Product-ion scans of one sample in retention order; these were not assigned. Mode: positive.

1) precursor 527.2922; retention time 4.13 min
462.2669 | 100,
148.0038 | 75,
520.2695 | 70,
337.2543 | 55,
484.2447 | 50,
413.2635 | 36,
480.2770 | 32,
463.2685 | 27,
502.2546 | 20,
338.2592 | 19,
227.1441 | 19,
319.2406 | 17,
521.2731 | 16,
485.2508 | 15

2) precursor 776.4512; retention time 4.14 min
480.2762 | 100,
462.2656 | 94,
481.2794 | 32,
463.2690 | 30,
498.2866 | 29,
337.2516 | 25,
516.2972 | 10,
482.2773 | 10,
499.2896 | 9,
464.2671 | 9,
338.2541 | 7,
319.2410 | 5,
500.2882 | 3,
517.2985 | 3

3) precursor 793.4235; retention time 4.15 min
462.2667 | 100,
480.2790 | 100,
337.2529 | 46,
463.2685 | 41,
481.2763 | 26,
500.2193 | 22,
498.2740 | 19,
538.2717 | 15,
560.2543 | 14,
464.2643 | 12,
482.2866 | 11,
499.2834 | 10,
518.2261 | 9,
319.2496 | 8

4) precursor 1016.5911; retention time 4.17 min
480.2773 | 100,
498.2867 | 51,
462.2659 | 38,
486.2890 | 34,
516.3012 | 28,
481.2805 | 28,
468.2799 | 17,
499.2883 | 15,
463.2648 | 13,
487.2926 | 12,
464.2747 | 11,
517.3029 | 10,
482.2708 | 9,
450.2741 | 9

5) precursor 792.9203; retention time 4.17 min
462.2662 | 100,
480.2750 | 66,
463.2686 | 38,
337.2493 | 30,
481.2800 | 22,
498.2896 | 21,
538.2762 | 21,
500.2180 | 19,
338.2561 | 10,
482.2821 | 9,
464.2745 | 8,
560.2668 | 8,
499.2890 | 7,
319.2365 | 6

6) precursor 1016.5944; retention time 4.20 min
480.2763 | 100,
498.2856 | 49,
462.2676 | 40,
486.2903 | 32,
516.2978 | 27,
481.2752 | 26,
464.2811 | 24,
499.2906 | 17,
482.2884 | 16,
463.2713 | 14,
450.2679 | 12,
487.2976 | 10,
1001.5901 | 9,
468.2807 | 9

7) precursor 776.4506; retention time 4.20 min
480.2762 | 100,
462.2657 | 95,
481.2794 | 31,
463.2692 | 31,
498.2867 | 28,
337.2514 | 25,
499.2912 | 10,
516.2982 | 10,
482.2766 | 10,
464.2676 | 9,
338.2545 | 7,
319.2407 | 5,
227.1440 | 3,
126.0214 | 3

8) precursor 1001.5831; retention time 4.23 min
462.2661 | 100,
450.2665 | 85,
480.2763 | 62,
468.2767 | 52,
451.2780 | 37,
486.2888 | 37,
498.2849 | 32,
481.2756 | 29,
337.2512 | 22,
463.2638 | 19,
464.2619 | 12,
487.2785 | 12,
469.2887 | 10,
325.2502 | 10

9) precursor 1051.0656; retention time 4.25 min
538.2802 | 100,
480.2767 | 76,
462.2678 | 40,
498.2868 | 34,
539.2847 | 31,
481.2783 | 23,
516.2993 | 23,
499.2856 | 21,
463.2746 | 13,
482.2769 | 12,
517.3037 | 12,
1031.5913 | 11,
540.2809 | 10,
520.2619 | 9

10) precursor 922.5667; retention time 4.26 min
462.2649 | 100,
480.2774 | 69,
337.2505 | 35,
463.2697 | 27,
481.2782 | 18,
498.2866 | 14,
338.2503 | 12,
464.2731 | 9,
319.2367 | 8,
462.1808 | 7,
355.2685 | 5,
482.2746 | 4,
213.1631 | 4,
408.3034 | 4

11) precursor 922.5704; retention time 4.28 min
462.2664 | 100,
480.2757 | 70,
337.2516 | 33,
463.2694 | 25,
481.2789 | 19,
498.2920 | 12,
338.2563 | 8,
464.2747 | 7,
319.2423 | 5,
482.2780 | 5,
366.1746 | 4,
227.1442 | 3,
499.2950 | 3,
408.3107 | 3

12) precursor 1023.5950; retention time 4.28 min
498.2870 | 100,
480.2770 | 87,
462.2672 | 38,
516.2977 | 35,
499.2917 | 32,
481.2818 | 27,
517.3019 | 15,
463.2707 | 14,
1013.5895 | 11,
482.2755 | 10,
500.2835 | 9,
538.2803 | 8,
464.2834 | 7,
1014.5960 | 7

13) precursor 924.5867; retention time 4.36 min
462.2660 | 100,
480.2769 | 82,
481.2794 | 27,
337.2523 | 27,
498.2897 | 26,
463.2688 | 26,
516.2993 | 22,
520.2651 | 14,
464.2683 | 11,
922.0154 | 8,
482.2802 | 8,
499.2914 | 7,
338.2570 | 6,
319.2445 | 4

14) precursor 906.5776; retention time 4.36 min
498.2876 | 100,
480.2772 | 96,
464.2817 | 56,
355.2650 | 36,
499.2903 | 29,
481.2794 | 28,
462.2624 | 21,
373.2724 | 17,
309.2556 | 15,
465.2841 | 15,
337.2517 | 14,
482.2784 | 13,
356.2684 | 9,
500.2908 | 8

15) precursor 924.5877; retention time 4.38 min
462.2665 | 100,
480.2764 | 91,
463.2689 | 31,
337.2514 | 26,
516.2986 | 26,
481.2816 | 26,
498.2868 | 26,
520.2711 | 15,
464.2719 | 12,
338.2553 | 10,
373.2745 | 9,
499.2920 | 8,
482.2773 | 7,
517.3031 | 7

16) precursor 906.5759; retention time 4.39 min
498.2881 | 100,
480.2764 | 100,
464.2800 | 50,
355.2629 | 31,
481.2798 | 29,
499.2922 | 26,
462.2663 | 24,
373.2719 | 23,
482.2851 | 13,
337.2520 | 12,
465.2838 | 11,
309.2566 | 10,
356.2667 | 10,
500.2867 | 8

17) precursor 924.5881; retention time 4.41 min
480.2773 | 100,
498.2883 | 67,
462.2667 | 62,
481.2835 | 30,
516.2983 | 21,
499.2914 | 21,
337.2522 | 20,
463.2684 | 20,
355.2584 | 16,
520.2652 | 13,
922.0101 | 13,
482.2767 | 12,
464.2700 | 10,
309.2600 | 9

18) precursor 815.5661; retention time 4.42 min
373.2704 | 100,
371.2594 | 82,
450.2682 | 65,
389.2679 | 61,
353.2464 | 38,
374.2649 | 34,
372.2531 | 33,
355.2647 | 31,
390.2676 | 22,
354.2458 | 22,
325.2530 | 21,
451.2718 | 19,
480.2670 | 14,
481.2866 | 14

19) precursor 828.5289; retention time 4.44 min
480.2773 | 100,
462.2682 | 67,
498.2853 | 56,
337.2504 | 34,
464.2802 | 33,
481.2783 | 31,
355.2639 | 29,
309.2558 | 19,
463.2673 | 16,
499.2893 | 12,
465.2794 | 11,
356.2621 | 10,
482.2886 | 9,
338.2545 | 8

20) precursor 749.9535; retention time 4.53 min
464.2815 | 100,
465.2845 | 29,
482.2905 | 16,
466.2834 | 9,
480.2766 | 8,
483.2955 | 5,
339.2679 | 4,
462.2652 | 3,
498.2886 | 3,
481.2813 | 2,
201.1634 | 2

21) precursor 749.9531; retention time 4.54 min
464.2818 | 100,
465.2855 | 31,
482.2919 | 19,
466.2833 | 9,
500.3025 | 9,
483.2948 | 5,
480.2760 | 5,
339.2672 | 4,
501.3054 | 3,
498.2870 | 2

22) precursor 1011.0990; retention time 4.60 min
522.2863 | 100,
464.2810 | 93,
500.3031 | 85,
482.2931 | 55,
465.2844 | 29,
523.2849 | 27,
501.3061 | 24,
483.2952 | 15,
480.2748 | 13,
999.6027 | 12,
524.2838 | 10,
466.2771 | 9,
502.3047 | 8,
1000.6063 | 8

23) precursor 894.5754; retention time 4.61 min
464.2813 | 100,
465.2853 | 28,
482.2927 | 14,
500.3026 | 10,
466.2836 | 8,
339.2679 | 5,
483.2956 | 4,
501.3074 | 3

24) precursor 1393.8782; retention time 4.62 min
500.3031 | 100,
999.6037 | 49,
464.2805 | 40,
482.2932 | 38,
1000.6066 | 30,
501.3067 | 29,
1001.6040 | 14,
465.2870 | 12,
483.2961 | 11,
502.3068 | 9,
1002.6118 | 3,
466.2818 | 3,
484.2949 | 3

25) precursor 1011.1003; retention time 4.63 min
522.2867 | 100,
464.2827 | 95,
500.3033 | 76,
482.2938 | 44,
523.2882 | 32,
465.2845 | 26,
501.3083 | 22,
483.2988 | 16,
480.2794 | 13,
999.6061 | 11,
524.2880 | 10,
466.2809 | 9,
1000.6048 | 7,
504.2706 | 7

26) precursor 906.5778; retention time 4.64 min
464.2820 | 100,
465.2851 | 28,
482.2923 | 16,
500.3040 | 11,
466.2845 | 7,
483.2958 | 5,
339.2677 | 4,
501.3074 | 3

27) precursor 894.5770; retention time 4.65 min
464.2821 | 100,
465.2843 | 27,
482.2902 | 15,
500.3014 | 10,
466.2828 | 7,
339.2717 | 5,
483.2971 | 4,
501.2943 | 2,
501.3181 | 2

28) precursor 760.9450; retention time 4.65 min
464.2816 | 100,
522.2850 | 70,
465.2854 | 28,
504.2751 | 21,
523.2892 | 20,
482.2941 | 19,
500.3005 | 12,
353.2301 | 11,
466.2838 | 9,
397.2712 | 9,
524.2896 | 8,
505.2834 | 6,
486.2647 | 5,
483.2947 | 5

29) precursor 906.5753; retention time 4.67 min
464.2810 | 100,
465.2843 | 30,
482.2927 | 16,
500.3018 | 9,
466.2824 | 7,
483.2976 | 4,
339.2655 | 4,
501.3112 | 3

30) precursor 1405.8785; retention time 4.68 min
500.3035 | 100,
482.2909 | 33,
464.2815 | 33,
999.6064 | 32,
501.3078 | 30,
1000.6041 | 19,
483.2987 | 10,
465.2851 | 9,
502.3026 | 9,
1001.6127 | 7,
906.5759 | 7,
907.5876 | 5,
1002.6097 | 3,
466.2805 | 3

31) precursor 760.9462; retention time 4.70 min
464.2836 | 100,
522.2838 | 74,
465.2856 | 28,
504.2753 | 24,
523.2858 | 20,
482.2887 | 14,
466.2838 | 11,
500.3058 | 11,
486.2656 | 8,
397.2693 | 7,
524.2900 | 7,
339.2646 | 6,
505.2803 | 6,
483.2978 | 5

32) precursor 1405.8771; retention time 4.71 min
500.3028 | 100,
999.6039 | 48,
464.2812 | 39,
482.2928 | 34,
1000.6052 | 30,
501.3067 | 29,
1001.6074 | 14,
465.2877 | 11,
483.2940 | 10,
502.3047 | 8,
1002.6105 | 4,
466.2797 | 3,
484.2924 | 2

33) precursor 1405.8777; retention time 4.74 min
500.3028 | 100,
464.2817 | 35,
482.2924 | 35,
999.6028 | 34,
501.3062 | 26,
1000.6070 | 20,
465.2838 | 11,
483.2970 | 10,
1001.6031 | 10,
502.2977 | 7,
466.2842 | 4,
1002.6060 | 3,
484.2958 | 3

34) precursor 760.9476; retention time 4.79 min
464.2810 | 100,
522.2879 | 72,
465.2820 | 33,
523.2919 | 28,
504.2756 | 18,
482.2931 | 17,
500.3083 | 13,
466.2809 | 9,
483.2996 | 7,
486.2632 | 6,
397.2686 | 6,
353.2280 | 5,
524.2783 | 5,
462.2656 | 5

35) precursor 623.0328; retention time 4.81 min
623.0314 | 100,
540.0069 | 100,
477.9894 | 40,
558.0175 | 36,
393.9695 | 25,
455.9872 | 24,
475.9948 | 23,
415.9705 | 16,
413.9762 | 16,
331.9550 | 13,
541.0123 | 12,
351.9615 | 10,
289.9417 | 7,
457.9856 | 7

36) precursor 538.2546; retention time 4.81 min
538.2467 | 100,
184.0720 | 96,
148.0040 | 40,
520.2404 | 20,
484.2409 | 15,
502.2359 | 14,
521.2366 | 13,
518.3308 | 8,
503.2451 | 7,
459.3155 | 7,
413.2606 | 7,
199.1423 | 6,
486.2555 | 6,
104.1058 | 5

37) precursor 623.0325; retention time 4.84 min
540.0065 | 100,
623.0333 | 99,
477.9885 | 40,
558.0170 | 34,
475.9945 | 25,
393.9702 | 24,
455.9862 | 23,
413.9765 | 16,
415.9733 | 16,
541.0090 | 15,
331.9543 | 12,
351.9607 | 11,
457.9807 | 8,
289.9431 | 7

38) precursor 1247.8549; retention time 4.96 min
431.2755 | 100,
839.5651 | 73,
840.5687 | 39,
373.2722 | 29,
432.2788 | 27,
374.2762 | 13,
426.3204 | 12,
449.2867 | 12,
818.5878 | 11,
841.5707 | 11,
817.5842 | 10,
427.3232 | 7,
819.5886 | 6,
433.2824 | 4

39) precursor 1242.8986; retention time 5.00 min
373.2721 | 100,
426.3195 | 49,
431.2744 | 44,
817.5829 | 41,
839.5645 | 25,
374.2754 | 23,
818.5873 | 22,
427.3228 | 14,
391.2839 | 12,
799.5746 | 9,
355.2607 | 7,
449.2847 | 6,
819.5868 | 6,
800.5777 | 5

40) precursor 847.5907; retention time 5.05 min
385.2719 | 100,
403.2828 | 46,
386.2732 | 24,
367.2582 | 17,
404.2836 | 13,
373.2719 | 11,
439.3037 | 11,
273.2209 | 7,
421.2937 | 7,
353.2448 | 6,
387.2781 | 5,
461.2878 | 5,
355.2630 | 5,
335.2285 | 5

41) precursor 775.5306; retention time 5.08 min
367.2442 | 100,
368.2456 | 22,
373.2727 | 18,
355.2585 | 15,
374.2789 | 6,
356.2660 | 5,
383.2389 | 3,
337.2538 | 3,
184.0768 | 2,
373.2189 | 2,
431.2773 | 2

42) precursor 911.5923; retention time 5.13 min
355.2619 | 100,
373.2729 | 87,
356.2657 | 26,
467.2823 | 23,
374.2746 | 19,
391.2833 | 19,
387.3250 | 16,
409.2937 | 16,
369.3167 | 10,
449.2694 | 8,
468.2820 | 6,
343.2639 | 6,
410.2946 | 5,
388.3278 | 5

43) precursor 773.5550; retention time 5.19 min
355.2645 | 100,
373.2698 | 68,
367.2469 | 57,
411.2476 | 54,
329.2497 | 46,
365.2253 | 22,
374.2726 | 20,
353.2463 | 19,
330.2411 | 18,
356.2720 | 17,
383.2442 | 17,
184.0736 | 15,
371.2610 | 14,
255.2113 | 14

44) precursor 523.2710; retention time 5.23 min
397.2702 | 100,
148.0040 | 37,
427.3177 | 32,
148.9878 | 31,
379.2620 | 30,
361.2511 | 25,
445.3251 | 25,
487.2530 | 23,
398.2744 | 23,
486.2662 | 17,
428.3272 | 10,
505.2686 | 10,
184.0649 | 8,
149.9999 | 8

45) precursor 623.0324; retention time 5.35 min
540.0057 | 100,
623.0318 | 95,
477.9912 | 39,
558.0179 | 34,
475.9952 | 20,
393.9710 | 19,
455.9897 | 19,
415.9721 | 16,
413.9757 | 14,
541.0065 | 12,
331.9556 | 11,
351.9592 | 10,
289.9394 | 7,
391.9766 | 6

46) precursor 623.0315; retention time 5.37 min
540.0058 | 100,
623.0307 | 77,
477.9878 | 33,
558.0168 | 31,
475.9951 | 23,
393.9692 | 22,
455.9852 | 17,
415.9714 | 13,
541.0079 | 12,
413.9769 | 11,
331.9542 | 10,
351.9603 | 9,
289.9465 | 8,
457.9824 | 8

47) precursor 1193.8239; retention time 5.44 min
413.2644 | 100,
803.5428 | 41,
414.2675 | 27,
804.5457 | 22,
805.5488 | 6,
415.2721 | 4

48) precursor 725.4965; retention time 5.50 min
335.2188 | 100,
413.2631 | 30,
336.2198 | 19,
414.2687 | 10,
411.2519 | 7,
337.1057 | 4,
337.2143 | 4,
335.1415 | 4,
184.0693 | 4,
412.2465 | 3

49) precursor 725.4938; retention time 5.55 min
335.2187 | 100,
413.2636 | 20,
336.2236 | 15,
411.2515 | 9,
337.1059 | 8,
414.2728 | 6,
184.0736 | 4,
412.2487 | 3,
333.1964 | 2,
335.1129 | 2

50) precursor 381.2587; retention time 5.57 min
381.2566 | 100,
379.2373 | 5,
133.1013 | 5,
168.0886 | 5,
227.1850 | 5,
161.1300 | 4,
281.1749 | 4,
159.1173 | 4,
99.0379 | 4,
193.1262 | 3,
129.9813 | 3,
133.0592 | 3,
264.1751 | 3,
146.1036 | 3

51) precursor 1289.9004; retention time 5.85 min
445.2903 | 100,
446.2935 | 28,
867.5941 | 10,
868.5987 | 6,
447.2978 | 4

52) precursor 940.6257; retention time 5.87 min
518.3182 | 100,
459.2470 | 46,
519.3247 | 28,
104.1060 | 20,
460.2511 | 11,
520.3246 | 5,
496.3319 | 3

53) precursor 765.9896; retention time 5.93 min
518.3208 | 100,
459.2474 | 42,
104.1064 | 30,
519.3246 | 30,
460.2555 | 12,
184.0741 | 9,
496.3379 | 8,
496.3143 | 6,
520.3238 | 6,
461.2462 | 5,
459.1664 | 4,
105.1125 | 4,
146.9825 | 3,
522.3536 | 3

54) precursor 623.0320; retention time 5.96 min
540.0023 | 100,
623.0356 | 95,
477.9886 | 47,
558.0174 | 40,
393.9698 | 34,
475.9942 | 28,
455.9857 | 28,
415.9741 | 20,
413.9774 | 17,
541.0021 | 13,
331.9492 | 11,
351.9587 | 10,
289.9410 | 8,
478.9768 | 7

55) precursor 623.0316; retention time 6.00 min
540.0064 | 100,
623.0320 | 83,
477.9906 | 38,
558.0197 | 33,
393.9709 | 30,
475.9918 | 19,
541.0132 | 19,
455.9850 | 18,
415.9720 | 16,
331.9531 | 13,
413.9706 | 12,
457.9807 | 8,
289.9437 | 8,
351.9605 | 7

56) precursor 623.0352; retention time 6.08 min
540.0054 | 100,
623.0317 | 92,
558.0181 | 35,
477.9857 | 33,
393.9692 | 27,
184.0725 | 24,
475.9918 | 21,
455.9860 | 19,
415.9715 | 18,
413.9752 | 13,
331.9512 | 11,
541.0029 | 10,
283.0143 | 10,
351.9609 | 9

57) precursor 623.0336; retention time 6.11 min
623.0287 | 100,
540.0081 | 92,
477.9907 | 49,
558.0114 | 33,
475.9867 | 30,
184.0727 | 24,
393.9683 | 22,
455.9905 | 20,
413.9788 | 17,
415.9740 | 14,
331.9536 | 12,
329.9582 | 8,
541.0111 | 8,
351.9598 | 7

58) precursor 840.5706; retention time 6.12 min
544.3354 | 100,
485.2637 | 92,
104.1055 | 45,
184.0735 | 28,
486.2587 | 27,
545.3371 | 24,
445.2923 | 21,
429.2956 | 10,
146.9805 | 9,
504.3258 | 9,
485.1767 | 8,
546.2952 | 8,
459.2170 | 6,
339.2803 | 6

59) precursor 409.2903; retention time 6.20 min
409.2917 | 100,
184.0731 | 19,
137.0351 | 10,
371.2916 | 9,
159.1261 | 9,
298.2633 | 8,
143.0785 | 8,
107.0829 | 8,
209.0801 | 7,
407.2742 | 7,
261.1017 | 7,
351.1167 | 7,
119.0821 | 7,
341.1959 | 7

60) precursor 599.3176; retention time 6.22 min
184.0730 | 100,
339.2860 | 77,
340.2880 | 25,
155.0112 | 9,
185.0742 | 8,
261.0407 | 5,
98.9821 | 5,
265.2536 | 5,
125.0026 | 5,
339.2220 | 4,
339.1828 | 3,
95.0858 | 3,
335.0715 | 3,
135.1192 | 2

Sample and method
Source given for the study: animalia
Mass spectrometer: maXis
Preparation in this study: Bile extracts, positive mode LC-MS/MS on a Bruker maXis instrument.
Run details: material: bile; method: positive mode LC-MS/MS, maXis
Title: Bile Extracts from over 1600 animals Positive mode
